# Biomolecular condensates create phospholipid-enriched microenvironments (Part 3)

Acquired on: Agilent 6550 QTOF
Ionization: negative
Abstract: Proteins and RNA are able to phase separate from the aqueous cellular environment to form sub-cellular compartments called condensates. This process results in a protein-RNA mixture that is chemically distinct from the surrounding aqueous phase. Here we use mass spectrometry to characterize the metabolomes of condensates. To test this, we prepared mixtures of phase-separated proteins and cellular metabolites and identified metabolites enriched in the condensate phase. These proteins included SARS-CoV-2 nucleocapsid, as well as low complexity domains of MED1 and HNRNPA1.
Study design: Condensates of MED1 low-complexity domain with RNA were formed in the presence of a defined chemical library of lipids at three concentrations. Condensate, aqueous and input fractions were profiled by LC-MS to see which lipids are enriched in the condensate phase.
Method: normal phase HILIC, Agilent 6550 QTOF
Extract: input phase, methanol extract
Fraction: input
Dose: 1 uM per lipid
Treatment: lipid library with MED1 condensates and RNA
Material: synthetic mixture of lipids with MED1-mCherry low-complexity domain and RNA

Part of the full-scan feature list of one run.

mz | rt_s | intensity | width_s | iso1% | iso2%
162.982 | 42 | 9.7e4 | 17 | - | -
158.106 | 42 | 6.4e4 | 15 | - | -
88.004 | 42 | 5.8e4 | 16 | - | -
241.108 | 42 | 5.6e4 | 15 | - | -
188.983 | 42 | 5.5e4 | 17 | - | -
72.993 | 42 | 4.6e4 | 15 | - | -
157.123 | 42 | 4.5e4 | 16 | - | -
247.093 | 43 | 1.4e5 | 16 | - | -
227.201 | 43 | 1.0e5 | 17 | - | -
123.545 | 43 | 5.3e4 | 14 | - | -
351.049 | 44 | 1.9e5 | 15 | - | -
273.072 | 44 | 1.2e5 | 16 | - | -
138.985 | 44 | 5.3e4 | 15 | - | -
291.087 | 45 | 2.5e7 | 18 | - | -
145.540 | 45 | 3.0e5 | 16 | - | -
239.128 | 45 | 9.7e4 | 16 | - | -
473.032 | 45 | 5.3e4 | 15 | - | -
292.087 | 46 | 6.9e6 | 16 | 17 | 2
605.155 | 46 | 4.6e5 | 17 | 25 | -
143.082 | 46 | 4.7e4 | 13 | - | -
61.988 | 47 | 1.1e5 | 17 | - | -
187.072 | 47 | 6.9e4 | 15 | - | -
293.179 | 51 | 2.0e5 | 13 | - | -
351.220 | 51 | 1.3e5 | 21 | - | -
746.243 | 51 | 5.0e4 | 5 | - | -
265.148 | 52 | 3.6e5 | 16 | 14 | -
307.195 | 52 | 1.8e5 | 11 | - | -
591.033 | 52 | 1.5e5 | 8 | - | -
279.163 | 52 | 1.1e5 | 14 | - | -
421.226 | 52 | 9.5e4 | 13 | - | -
337.204 | 52 | 9.3e4 | 13 | - | -
323.186 | 52 | 8.1e4 | 16 | - | -
395.247 | 52 | 6.1e4 | 12 | - | -
98.949 | 52 | 5.6e4 | 9 | - | -
381.233 | 52 | 5.4e4 | 14 | - | -
299.947 | 53 | 5.0e6 | 12 | - | -
300.941 | 53 | 4.3e6 | 12 | 4 | 1
280.953 | 53 | 1.2e6 | 14 | 5 | 5
631.291 | 53 | 1.1e6 | 16 | 31 | 10
557.238 | 53 | 3.3e5 | 12 | 25 | -
585.269 | 53 | 1.6e5 | 11 | - | -
294.952 | 53 | 1.4e5 | 12 | - | -
599.284 | 53 | 1.4e5 | 11 | 29 | -
571.253 | 53 | 9.5e4 | 10 | - | -
417.210 | 53 | 8.5e4 | 20 | - | -
629.294 | 53 | 7.1e4 | 11 | - | -
643.311 | 53 | 6.6e4 | 10 | - | -
314.938 | 53 | 5.1e4 | 11 | - | -
342.944 | 53 | 4.9e4 | 8 | - | -
713.316 | 53 | 4.9e4 | 9 | - | -
353.212 | 53 | 4.6e4 | 19 | - | -
645.308 | 53 | 4.4e4 | 18 | - | -
617.275 | 54 | 2.1e6 | 17 | 29 | 10
603.260 | 54 | 1.7e6 | 18 | 30 | 10
589.243 | 54 | 4.2e5 | 19 | 32 | 10
709.300 | 54 | 8.1e4 | 17 | 38 | -
643.950 | 54 | 7.4e4 | 7 | - | -
615.277 | 54 | 5.7e4 | 13 | - | -
260.947 | 54 | 5.4e4 | 13 | - | -
601.265 | 54 | 4.5e4 | 9 | - | -
687.339 | 54 | 4.3e4 | 8 | - | -
598.892 | 55 | 1.2e5 | 8 | - | -
728.047 | 55 | 1.1e5 | 11 | - | -
615.920 | 56 | 1.6e6 | 8 | 10 | 10
435.958 | 58 | 1.0e6 | 16 | 9 | 9
421.942 | 58 | 9.2e4 | 17 | - | -
298.949 | 59 | 2.6e7 | 19 | - | -
339.200 | 62 | 1.4e6 | 20 | 20 | 5
651.375 | 62 | 1.5e5 | 14 | 43 | -
489.277 | 62 | 1.0e5 | 18 | - | -
665.390 | 62 | 8.2e4 | 14 | 44 | -
325.185 | 63 | 3.0e6 | 21 | 18 | 5
311.169 | 63 | 2.8e6 | 20 | 18 | 5
168.990 | 63 | 1.8e5 | 18 | - | -
637.359 | 63 | 1.6e5 | 14 | 42 | 19
157.901 | 63 | 6.3e4 | 17 | - | -
297.153 | 64 | 9.6e5 | 14 | 17 | -
623.343 | 64 | 1.1e5 | 14 | 36 | -
212.980 | 64 | 7.3e4 | 18 | - | -
473.282 | 65 | 1.3e5 | 14 | 31 | -
216.967 | 66 | 1.6e5 | 15 | - | -
328.896 | 69 | 1.7e5 | 11 | - | -
499.102 | 69 | 6.8e4 | 16 | - | -
207.012 | 70 | 1.6e5 | 13 | - | -
146.966 | 70 | 7.1e4 | 10 | - | -
124.986 | 70 | 4.3e4 | 11 | - | -
309.102 | 71 | 1.6e6 | 4 | 13 | -
248.974 | 71 | 1.3e6 | 40 | 2 | -
161.914 | 71 | 2.3e5 | 8 | - | -
485.283 | 72 | 2.3e6 | 7 | 28 | 5
110.976 | 72 | 6.4e5 | 11 | - | -
162.983 | 72 | 1.2e5 | 14 | - | -
118.993 | 72 | 6.3e4 | 16 | - | -
180.842 | 72 | 4.2e4 | 4 | - | -
133.992 | 73 | 2.7e6 | 5 | 4 | 4
112.986 | 73 | 6.1e5 | 6 | - | -
80.965 | 73 | 1.4e5 | 5 | - | -
169.017 | 73 | 1.2e5 | 7 | - | -
68.996 | 73 | 1.1e5 | 6 | - | -
182.980 | 73 | 9.6e4 | 5 | - | -
144.992 | 73 | 7.7e4 | 5 | - | -
154.064 | 73 | 6.9e4 | 5 | - | -
201.040 | 73 | 5.0e4 | 6 | - | -
155.002 | 73 | 4.9e4 | 7 | - | -
200.003 | 73 | 4.8e4 | 5 | - | -
174.005 | 73 | 4.7e4 | 5 | - | -
185.013 | 73 | 4.5e4 | 4 | - | -
172.014 | 73 | 4.3e4 | 4 | - | -
138.983 | 73 | 4.3e4 | 4 | - | -
218.986 | 73 | 4.1e4 | 11 | - | -
490.987 | 73 | 4.0e4 | 6 | - | -
426.083 | 74 | 1.9e6 | 5 | 16 | 6
463.098 | 74 | 3.1e5 | 6 | 19 | 8
777.372 | 74 | 2.2e5 | 7 | 41 | 11
475.067 | 74 | 6.4e4 | 5 | - | -
417.073 | 74 | 5.9e4 | 14 | - | -
403.066 | 75 | 5.4e5 | 19 | 13 | 7
134.895 | 75 | 3.6e5 | 31 | - | -
200.990 | 75 | 1.8e5 | 6 | - | -
349.096 | 75 | 1.5e5 | 5 | - | -
136.892 | 75 | 1.4e5 | 31 | - | -
493.079 | 75 | 9.2e4 | 6 | - | -
391.008 | 75 | 7.0e4 | 9 | 28 | -
135.895 | 75 | 4.2e4 | 29 | - | -
605.155 | 76 | 1.8e5 | 4 | - | -
139.004 | 76 | 1.1e5 | 20 | - | -
153.869 | 76 | 5.0e4 | 13 | - | -
664.308 | 77 | 5.8e5 | 6 | 32 | 10
692.339 | 77 | 2.7e5 | 6 | 32 | 10
737.330 | 77 | 5.3e4 | 6 | 46 | -
720.370 | 77 | 5.1e4 | 7 | - | -
765.364 | 77 | 4.1e4 | 7 | 42 | -
962.325 | 77 | 4.1e4 | 6 | 59 | -
636.277 | 78 | 6.7e5 | 6 | 29 | 8
608.246 | 78 | 4.2e5 | 7 | 27 | 8
681.271 | 78 | 7.5e4 | 7 | 49 | -
709.301 | 78 | 7.1e4 | 8 | 50 | -
903.334 | 78 | 6.6e4 | 10 | 56 | 45
422.229 | 78 | 4.9e4 | 8 | - | -
680.302 | 78 | 4.3e4 | 6 | - | -
946.349 | 79 | 7.9e5 | 9 | 58 | 18
686.269 | 79 | 2.0e5 | 9 | 32 | 39
658.237 | 79 | 1.6e5 | 9 | 27 | 39
580.214 | 79 | 1.2e5 | 7 | 23 | -
714.300 | 79 | 9.9e4 | 9 | 33 | 39
757.313 | 79 | 8.2e4 | 7 | 54 | -
653.243 | 79 | 7.4e4 | 6 | 45 | -
625.215 | 79 | 6.0e4 | 6 | 48 | -
785.344 | 79 | 5.2e4 | 7 | 48 | -
724.974 | 79 | 4.1e4 | 6 | - | -
919.331 | 80 | 1.1e6 | 8 | 57 | 47
729.282 | 80 | 7.9e4 | 7 | - | -
730.291 | 80 | 6.0e4 | 8 | 32 | 29
702.261 | 80 | 5.5e4 | 9 | - | -
630.206 | 80 | 5.5e4 | 8 | 29 | 40
701.251 | 80 | 4.5e4 | 7 | - | -
801.984 | 81 | 8.2e5 | 6 | 19 | 12
774.964 | 81 | 1.9e5 | 8 | 20 | 43
522.322 | 81 | 4.9e4 | 6 | 37 | -
495.303 | 82 | 6.7e4 | 7 | 35 | 37
671.266 | 82 | 4.6e4 | 8 | 37 | 39
479.223 | 82 | 4.1e4 | 5 | - | -
233.155 | 83 | 1.2e5 | 11 | 18 | -
239.129 | 83 | 5.8e4 | 11 | - | -
613.459 | 84 | 8.7e4 | 4 | - | -
337.142 | 84 | 5.4e4 | 4 | - | -
519.252 | 85 | 2.7e5 | 6 | 33 | 35
453.235 | 85 | 9.5e4 | 5 | - | -
563.502 | 85 | 6.3e4 | 4 | - | -
283.265 | 86 | 1.2e6 | 4 | 20 | -
281.249 | 86 | 3.5e5 | 4 | 20 | -
319.241 | 86 | 3.2e5 | 4 | 20 | 32
390.240 | 86 | 1.9e5 | 7 | 27 | -
393.277 | 86 | 1.9e5 | 9 | 24 | 35
561.488 | 86 | 1.7e5 | 4 | 38 | -
426.216 | 86 | 1.6e5 | 8 | 29 | 35
317.225 | 86 | 1.3e5 | 5 | - | -
410.222 | 87 | 6.2e6 | 8 | 21 | 32
437.241 | 87 | 2.0e6 | 8 | 22 | 4
255.234 | 87 | 1.6e6 | 4 | 16 | -
61.988 | 87 | 1.5e6 | 11 | - | -
234.005 | 87 | 2.6e5 | 39 | - | -
486.228 | 87 | 7.7e4 | 9 | 28 | -
279.233 | 87 | 6.9e4 | 4 | - | -
311.103 | 87 | 5.2e4 | 27 | - | -
686.420 | 87 | 4.7e4 | 7 | 42 | -
700.435 | 87 | 4.2e4 | 7 | 51 | -
369.982 | 87 | 4.1e4 | 5 | - | -
372.304 | 88 | 9.3e5 | 8 | 24 | 35
227.202 | 88 | 3.9e5 | 4 | 17 | -
242.177 | 88 | 3.8e5 | 8 | 15 | -
278.153 | 88 | 1.3e5 | 8 | 21 | 34
374.247 | 88 | 4.6e4 | 8 | - | -
323.996 | 88 | 4.3e4 | 10 | - | -
333.220 | 89 | 1.9e5 | 5 | 20 | -
297.244 | 89 | 1.0e5 | 4 | - | -
299.259 | 89 | 6.6e4 | 4 | - | -
157.124 | 89 | 5.1e4 | 8 | - | -
337.233 | 89 | 4.3e4 | 4 | - | -
545.186 | 89 | 4.1e4 | 6 | - | -
293.177 | 90 | 3.1e5 | 4 | 17 | -
421.155 | 90 | 2.9e5 | 6 | 23 | 33
404.293 | 90 | 2.4e5 | 10 | 26 | 34
329.153 | 90 | 1.2e5 | 5 | - | -
386.283 | 90 | 6.2e4 | 7 | 25 | -
331.149 | 90 | 4.3e4 | 5 | - | -
448.174 | 90 | 4.3e4 | 7 | - | -
309.171 | 91 | 3.5e5 | 4 | 18 | -
388.298 | 91 | 2.0e5 | 7 | 25 | 35
345.149 | 91 | 1.2e5 | 5 | - | -
269.140 | 91 | 1.0e5 | 5 | - | -
353.199 | 91 | 9.9e4 | 7 | - | -
121.030 | 91 | 4.9e4 | 7 | - | -
418.272 | 91 | 4.9e4 | 13 | - | -
422.296 | 91 | 4.3e4 | 13 | - | -
129.024 | 92 | 8.6e4 | 8 | - | -
253.145 | 92 | 6.7e4 | 6 | - | -
289.122 | 92 | 4.9e4 | 6 | - | -
402.907 | 93 | 4.6e5 | 6 | 13 | 58
388.190 | 93 | 2.9e5 | 4 | - | -
352.213 | 93 | 2.2e5 | 4 | - | -
313.065 | 93 | 1.8e5 | 19 | 14 | -
233.155 | 93 | 1.2e5 | 8 | 18 | -
420.287 | 93 | 1.0e5 | 11 | - | -
390.188 | 93 | 1.0e5 | 4 | 32 | -
402.277 | 93 | 7.8e4 | 7 | 31 | -
270.208 | 93 | 7.8e4 | 4 | - | -
429.925 | 93 | 6.2e4 | 6 | - | -
250.910 | 93 | 5.8e4 | 6 | - | -
406.899 | 93 | 5.5e4 | 6 | - | -
406.304 | 94 | 1.1e5 | 6 | - | -
218.939 | 95 | 5.3e5 | 4 | - | -
220.936 | 95 | 2.5e5 | 4 | - | -
344.163 | 95 | 5.5e4 | 10 | - | -
370.935 | 96 | 1.3e6 | 6 | 12 | 55
605.155 | 96 | 2.7e5 | 14 | 23 | 7
397.953 | 96 | 1.6e5 | 5 | 16 | -
183.067 | 96 | 1.6e5 | 7 | - | -
399.960 | 96 | 1.2e5 | 6 | - | -
374.928 | 96 | 1.1e5 | 6 | - | -
384.950 | 96 | 8.7e4 | 6 | - | -
386.947 | 96 | 4.8e4 | 6 | - | -
307.028 | 96 | 4.0e4 | 6 | - | -
401.958 | 97 | 5.7e4 | 6 | - | -
919.229 | 97 | 5.7e4 | 12 | 39 | -
368.920 | 97 | 4.5e4 | 5 | - | -
627.137 | 97 | 4.1e4 | 14 | - | -
186.967 | 98 | 3.2e6 | 6 | 5 | 42
34.968 | 98 | 8.3e5 | 7 | - | -
59.014 | 98 | 4.7e5 | 5 | - | -
36.965 | 98 | 3.9e5 | 18 | - | -
211.012 | 98 | 3.1e5 | 5 | - | -
522.931 | 98 | 2.3e5 | 5 | 19 | 62
241.108 | 98 | 1.3e5 | 7 | - | -
190.960 | 98 | 9.7e4 | 6 | - | -
213.008 | 98 | 4.2e4 | 5 | - | -
190.015 | 99 | 7.4e4 | 39 | - | -
290.011 | 99 | 5.0e4 | 5 | - | -
340.046 | 99 | 4.7e4 | 42 | - | -
282.041 | 99 | 4.6e4 | 10 | - | -
431.220 | 99 | 4.0e4 | 16 | - | -
338.963 | 100 | 2.7e6 | 4 | 10 | 46
214.989 | 100 | 5.3e5 | 4 | - | -
490.959 | 100 | 4.0e5 | 4 | - | -
492.956 | 100 | 2.4e5 | 4 | - | -
216.985 | 100 | 1.8e5 | 4 | - | -
342.956 | 100 | 1.7e5 | 5 | - | -
365.982 | 100 | 1.7e5 | 8 | - | -
288.014 | 100 | 9.6e4 | 5 | - | -
352.978 | 100 | 7.0e4 | 5 | - | -
342.001 | 100 | 4.1e4 | 19 | - | -
343.136 | 101 | 1.1e6 | 3 | - | -
396.020 | 101 | 3.4e5 | 4 | - | -
603.058 | 101 | 1.1e5 | 3 | - | -
170.083 | 102 | 3.1e5 | 4 | - | -
290.099 | 103 | 6.8e4 | 25 | - | -
291.086 | 104 | 2.4e7 | 44 | 20 | 3
305.099 | 104 | 1.1e5 | 32 | - | -
247.093 | 104 | 1.1e5 | 22 | - | -
273.072 | 104 | 8.4e4 | 27 | - | -
233.078 | 105 | 5.0e4 | 55 | - | -
413.977 | 107 | 7.3e4 | 6 | - | -
215.067 | 108 | 5.5e4 | 65 | - | -
571.165 | 109 | 2.2e5 | 6 | 32 | -
863.256 | 110 | 1.2e5 | 6 | 42 | -
198.955 | 110 | 5.8e4 | 14 | - | -
330.919 | 112 | 2.4e5 | 13 | 25 | 41
258.921 | 112 | 1.2e5 | 14 | - | -
329.922 | 112 | 5.3e4 | 12 | - | -
276.932 | 112 | 4.8e4 | 11 | - | -
312.909 | 113 | 2.3e5 | 14 | 26 | 47
311.912 | 113 | 5.4e4 | 14 | - | -
286.912 | 114 | 9.3e4 | 20 | - | -
336.899 | 114 | 9.0e4 | 21 | - | -
288.909 | 114 | 5.1e4 | 21 | - | -
232.925 | 114 | 4.6e4 | 19 | - | -
165.020 | 115 | 1.7e5 | 14 | - | -
172.958 | 115 | 9.4e4 | 18 | - | -
212.930 | 115 | 5.8e4 | 20 | - | -
208.935 | 116 | 2.0e6 | 18 | - | -
210.932 | 116 | 7.8e5 | 18 | - | -
209.935 | 116 | 1.9e5 | 19 | - | -
211.932 | 116 | 7.5e4 | 18 | - | -
369.059 | 117 | 5.4e4 | 23 | - | -
138.020 | 118 | 1.3e5 | 21 | - | -
130.957 | 118 | 7.6e4 | 22 | - | -
417.072 | 118 | 6.8e4 | 29 | - | -
351.049 | 118 | 6.4e4 | 21 | - | -
282.040 | 118 | 4.9e4 | 27 | - | -
252.015 | 118 | 4.1e4 | 29 | - | -
326.031 | 119 | 3.8e5 | 22 | 20 | -
154.966 | 119 | 2.9e5 | 14 | - | -
233.155 | 119 | 9.3e4 | 30 | - | -
261.014 | 119 | 7.1e4 | 21 | - | -
345.148 | 119 | 6.7e4 | 35 | - | -
182.998 | 119 | 4.7e4 | 17 | - | -
329.154 | 119 | 4.4e4 | 26 | - | -
309.171 | 120 | 5.5e4 | 41 | - | -
431.220 | 122 | 5.2e4 | 58 | - | -
242.176 | 123 | 2.2e5 | 39 | 16 | -
168.982 | 123 | 6.4e4 | 23 | - | -
228.161 | 124 | 4.4e4 | 34 | - | -
278.153 | 126 | 9.5e4 | 38 | - | -
344.163 | 126 | 6.4e4 | 60 | - | -
279.039 | 128 | 4.6e4 | 17 | - | -
691.397 | 129 | 7.4e4 | 60 | - | -
352.213 | 134 | 5.1e4 | 46 | - | -
388.189 | 136 | 7.6e4 | 46 | - | -
94.925 | 137 | 1.2e5 | 61 | - | -
92.928 | 141 | 1.7e5 | 61 | - | -
140.976 | 141 | 4.8e4 | 42 | - | -
142.973 | 141 | 4.6e4 | 42 | - | -
80.965 | 146 | 2.2e5 | 26 | - | -
110.976 | 146 | 1.1e5 | 29 | - | -
212.033 | 146 | 7.0e4 | 14 | - | -
210.992 | 148 | 5.7e4 | 17 | - | -
413.977 | 150 | 4.4e4 | 6 | - | -
382.005 | 152 | 1.1e5 | 7 | 20 | 58
277.192 | 152 | 7.3e4 | 4 | - | -
276.137 | 153 | 1.2e5 | 5 | 17 | -
152.003 | 153 | 9.2e4 | 14 | - | -
127.017 | 153 | 7.8e4 | 22 | - | -
260.142 | 153 | 6.8e4 | 4 | - | -
154.019 | 153 | 4.8e4 | 17 | - | -
311.153 | 154 | 3.9e5 | 4 | 18 | -
95.976 | 157 | 9.3e4 | 14 | - | -
309.179 | 158 | 6.3e4 | 11 | - | -
497.168 | 161 | 8.5e5 | 14 | 27 | 12
343.995 | 161 | 7.9e5 | 15 | 14 | 3
315.041 | 161 | 2.5e5 | 141 | 14 | -
335.048 | 161 | 2.2e5 | 12 | - | -
571.165 | 161 | 1.7e5 | 14 | 31 | 17
483.151 | 161 | 1.6e5 | 15 | 27 | -
91.040 | 161 | 1.4e5 | 12 | - | -
447.134 | 161 | 1.2e5 | 13 | 22 | -
184.008 | 161 | 8.6e4 | 12 | - | -
511.182 | 161 | 7.4e4 | 14 | - | -
342.006 | 161 | 5.3e4 | 18 | - | -
469.135 | 161 | 4.0e4 | 14 | - | -
184.995 | 162 | 1.1e6 | 8 | 5 | 10
192.052 | 162 | 3.4e5 | 9 | 8 | -
403.066 | 162 | 2.2e5 | 6 | - | -
166.985 | 162 | 1.7e5 | 8 | - | -
519.149 | 162 | 1.6e5 | 9 | 28 | -
182.980 | 162 | 1.1e5 | 12 | - | -
173.057 | 162 | 7.7e4 | 7 | - | -
351.008 | 162 | 7.1e4 | 11 | - | -
286.970 | 162 | 6.1e4 | 7 | - | -
290.099 | 162 | 6.1e4 | 7 | - | -
163.025 | 162 | 4.4e4 | 12 | - | -
863.256 | 163 | 1.1e5 | 5 | - | -
417.071 | 163 | 7.3e4 | 62 | - | -
135.030 | 163 | 5.4e4 | 12 | - | -
94.981 | 163 | 5.4e4 | 11 | - | -
270.986 | 163 | 5.1e4 | 4 | - | -
135.895 | 163 | 4.4e4 | 24 | - | -
302.993 | 163 | 4.1e4 | 5 | - | -
289.270 | 163 | 4.0e4 | 16 | - | -
400.954 | 164 | 2.0e5 | 4 | - | -
188.982 | 164 | 1.9e5 | 8 | - | -
138.985 | 164 | 1.7e5 | 5 | - | -
388.067 | 164 | 1.3e5 | 4 | - | -
220.988 | 164 | 9.9e4 | 6 | - | -
138.020 | 164 | 8.9e4 | 23 | - | -
811.239 | 164 | 7.0e4 | 6 | - | -
238.980 | 164 | 5.5e4 | 5 | - | -
252.996 | 164 | 5.5e4 | 5 | - | -
789.258 | 165 | 3.8e5 | 5 | 39 | -
248.081 | 165 | 3.7e5 | 17 | 26 | -
241.073 | 165 | 7.1e4 | 13 | - | -
103.004 | 165 | 6.0e4 | 12 | - | -
89.024 | 166 | 6.7e4 | 15 | - | -
605.156 | 167 | 4.0e5 | 9 | 23 | -
234.005 | 167 | 1.9e5 | 80 | - | -
190.016 | 167 | 6.1e4 | 78 | - | -
130.956 | 168 | 6.5e4 | 27 | - | -
326.031 | 169 | 3.3e5 | 56 | 20 | -
424.063 | 173 | 9.8e4 | 20 | - | -
194.906 | 175 | 7.4e4 | 58 | - | -
242.975 | 176 | 4.9e4 | 12 | - | -
